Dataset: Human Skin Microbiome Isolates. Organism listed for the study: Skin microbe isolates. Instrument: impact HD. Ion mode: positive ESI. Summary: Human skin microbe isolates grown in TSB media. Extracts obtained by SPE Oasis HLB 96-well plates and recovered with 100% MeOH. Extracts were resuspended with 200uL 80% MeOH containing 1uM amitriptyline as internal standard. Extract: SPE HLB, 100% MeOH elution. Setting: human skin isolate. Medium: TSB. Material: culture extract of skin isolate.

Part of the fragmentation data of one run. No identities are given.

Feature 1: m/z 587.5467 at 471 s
587.549 100
474.310 17
530.372 10
362.178 5
418.247 5
585.448 5
531.379 5
584.272 4
584.816 4
283.245 3
584.583 3
475.316 3

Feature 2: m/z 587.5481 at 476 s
587.547 100
474.310 51
585.448 19
418.246 18
475.317 16
530.373 12
531.377 8
362.180 7
419.244 7
585.522 5
585.288 4
310.300 3
585.326 3
363.182 3

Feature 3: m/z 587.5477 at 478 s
587.546 100
585.450 23
474.305 10
530.372 5
584.501 4
584.888 4
181.063 3
226.933 3
584.382 3
585.367 3
584.816 3
558.010 3
529.411 3
283.255 3

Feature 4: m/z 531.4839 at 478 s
531.484 100
529.459 3
529.319 2
158.943 2
529.532 2
124.990 2
90.945 2

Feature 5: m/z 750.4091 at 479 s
709.383 100
711.382 56
710.386 45
712.383 19
694.358 4
747.529 4
713.392 3
693.356 2
283.252 2
750.418 2

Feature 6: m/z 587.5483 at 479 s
587.547 100
585.448 45
585.376 5
584.393 3
283.254 3
474.314 3
123.016 3

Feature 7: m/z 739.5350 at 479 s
739.537 100
483.287 22
484.293 14
497.288 12
327.284 10
397.292 7
737.391 6
736.539 6
341.013 5
737.516 5

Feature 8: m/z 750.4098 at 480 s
709.381 100
710.385 56
711.383 55
712.384 25
713.388 3
747.533 2
311.279 2
693.357 2
653.313 2

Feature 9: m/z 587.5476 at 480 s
587.547 100
585.446 35
585.522 6
584.281 5
311.280 4
584.596 4
585.370 3

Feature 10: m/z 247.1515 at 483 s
124.060 100
148.063 30
165.091 11
107.031 7
83.027 4
120.054 4
125.064 3
154.049 3
98.032 3

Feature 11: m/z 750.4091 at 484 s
709.383 100
711.381 48
710.386 47
712.389 18
311.284 10
283.251 9
312.287 4
747.535 4
693.350 3
748.571 2
713.385 2

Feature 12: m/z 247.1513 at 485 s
124.061 100
148.063 21
107.031 10
165.092 9
125.063 6
83.028 5
154.049 3
120.051 2

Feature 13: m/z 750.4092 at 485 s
709.384 100
711.383 58
710.385 55
712.380 27
283.250 10
311.282 10
693.364 4
748.579 3
713.392 2
209.065 2
750.410 2
309.120 2

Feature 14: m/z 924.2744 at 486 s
355.060 100
359.020 48
356.060 47
371.092 35
429.082 35
299.051 33
223.047 20
357.060 19
284.998 18
445.114 14
360.021 13
372.094 12
430.081 11
361.020 11
373.086 11
300.051 10
297.071 9
446.120 9
281.039 8
431.080 8
341.012 7
285.998 6
415.028 6
358.061 6
167.032 6
221.069 5
225.027 5
239.078 5
282.037 5
301.044 5
447.106 5
303.008 4
374.091 4
753.545 4
503.099 4
266.987 4

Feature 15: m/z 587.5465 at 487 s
587.546 100
585.450 51
311.281 5
584.278 5
176.044 4
585.321 4
584.319 4
529.389 4
584.469 4
584.519 3
397.174 3
584.892 3

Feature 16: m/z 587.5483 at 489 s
587.548 100
585.450 48
175.011 6
584.286 6
529.387 6
585.297 5
584.370 4
263.120 4
584.492 4
181.062 4
585.381 3

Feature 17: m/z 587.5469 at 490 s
587.548 100
585.448 88
584.383 7
585.519 6
529.373 4
237.088 4

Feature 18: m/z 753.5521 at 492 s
753.553 100
483.290 22
511.317 8
709.384 7
484.289 5
710.390 4
299.244 3
711.385 3
676.581 3
359.018 2
512.322 2
585.451 2
283.250 2
751.458 2
749.537 2
677.590 2
97.068 2
300.248 2

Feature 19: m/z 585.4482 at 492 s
585.447 100
583.277 11
529.393 6
583.377 6
530.385 4
333.157 4
583.539 4
209.060 4
582.540 4

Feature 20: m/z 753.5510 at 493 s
753.552 100
483.289 23
511.321 13
512.330 4
484.291 3
676.577 3
127.013 2
327.281 2
751.540 2
88.081 2
709.384 2
750.542 2
267.108 2
710.398 2
299.053 2
299.246 1
711.377 1
237.092 1

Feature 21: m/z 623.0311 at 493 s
540.003 100
623.030 92
477.984 46
475.989 28
558.017 27
393.962 23
455.986 18
415.967 17
413.972 16
331.946 15
541.008 14
457.975 8
351.953 7
395.955 6
333.935 6
125.964 6
289.932 5
290.915 5
494.005 5
478.987 5
204.959 5
309.939 5
352.939 5
559.024 5
353.954 4
391.969 4
349.948 4
373.963 4
291.929 4
519.987 4
297.264 4
620.429 4

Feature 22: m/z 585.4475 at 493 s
585.448 100
583.271 27
583.439 11
583.379 10
158.940 9
123.015 7
281.284 7
284.265 7
175.010 7

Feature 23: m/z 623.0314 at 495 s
540.004 100
623.030 99
558.014 46
477.986 42
393.963 25
455.982 24
475.989 23
413.970 13
331.944 13
457.977 12
415.964 12
351.953 11
287.936 9
289.931 9
269.923 8
541.004 7
125.964 6
274.918 6
395.963 6
291.926 6
559.017 5
333.939 5
371.961 5
290.916 5
269.988 4
353.946 4
352.940 4
602.011 4
620.903 4
270.974 4
329.946 4

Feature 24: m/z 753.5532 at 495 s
753.552 100
483.290 16
88.081 13
511.323 11
127.013 6
751.510 5
485.287 4
709.375 4
299.251 4

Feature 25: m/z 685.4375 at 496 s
685.436 100
683.428 1

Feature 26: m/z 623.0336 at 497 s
540.003 100
623.030 87
558.015 32
477.986 29
393.962 22
455.986 19
475.986 14
415.968 12
413.973 11
331.941 9
541.005 8
457.971 7
351.951 7
125.965 6
478.984 6
309.936 6
353.945 5
395.958 5
620.445 5
269.926 4
311.936 4
290.915 4
287.934 4
311.284 4
621.396 4
416.949 4
349.955 3

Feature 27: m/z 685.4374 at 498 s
685.437 100

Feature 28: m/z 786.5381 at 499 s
124.060 100
551.327 57
607.390 51
495.262 43
663.454 39
105.041 25
608.393 22
122.069 21
664.458 20
552.326 17
496.268 11
125.064 8
439.199 7
609.402 5
665.462 5
553.337 5
124.013 4
123.067 4
440.202 3
194.986 3
783.187 3
784.188 3
497.265 3
126.069 2

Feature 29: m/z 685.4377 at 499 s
685.438 100

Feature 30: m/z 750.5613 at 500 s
88.081 100
551.326 16
685.434 14
89.083 8
495.265 7
663.451 6
686.439 5
608.389 5
607.390 5
552.325 5
90.060 4
87.022 4
496.265 4
664.455 3
609.408 3

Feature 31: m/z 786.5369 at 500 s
124.060 100
551.326 49
607.390 43
495.262 39
663.455 32
105.041 24
608.394 23
552.328 17
122.069 16
496.267 14
664.459 13
125.064 11
439.198 5
665.459 4
609.394 4
553.337 3
123.067 3
497.270 3
783.193 3
784.182 2
194.983 2
440.201 2

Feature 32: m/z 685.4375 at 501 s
685.437 100

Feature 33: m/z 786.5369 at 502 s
124.061 100
551.328 44
607.392 43
495.263 35
663.456 34
552.332 22
122.070 20
105.040 20
664.457 18
608.394 17
496.264 13
125.062 9
439.200 6
609.396 4
665.452 4
553.338 3
497.271 3

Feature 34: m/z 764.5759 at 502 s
102.098 100
101.042 45
104.077 12
103.102 7
607.392 6
551.322 5
495.257 3
663.455 2
100.083 2

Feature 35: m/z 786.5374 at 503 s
124.060 100
551.326 55
607.391 46
495.262 42
663.453 30
608.395 20
552.331 19
664.457 18
122.070 18
105.041 17
496.268 14
125.062 12
439.197 8
665.464 5
609.399 4
553.336 4
106.045 3
123.070 3
497.277 3
130.133 2

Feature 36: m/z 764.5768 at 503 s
102.098 100
101.041 45
104.078 13
103.103 8
607.386 5
551.326 4
495.253 2
663.454 2

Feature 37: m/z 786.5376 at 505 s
124.060 100
607.391 49
495.264 42
551.328 41
663.454 27
608.393 22
122.070 18
105.041 17
552.328 16
664.459 14
496.264 13
125.063 12
439.199 7
553.341 4
609.397 4
123.072 3
124.012 3
497.275 2
665.458 2
440.201 2

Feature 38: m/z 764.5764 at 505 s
102.098 100
101.042 36
104.077 13
103.101 7
551.325 4
607.394 3
495.269 3
102.044 2
685.437 2

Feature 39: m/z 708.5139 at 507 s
551.325 100
495.262 80
607.390 78
663.453 55
552.328 40
664.454 29
496.267 28
608.395 27
439.196 16
665.466 10
497.269 8
705.487 4
687.474 4
609.392 4
553.335 4
498.271 3
440.198 3
706.453 3

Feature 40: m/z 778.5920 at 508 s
116.116 100
118.095 20
117.118 12
551.326 7
607.392 5
495.261 4
663.453 4
113.079 3
552.330 2
664.452 2
116.080 2
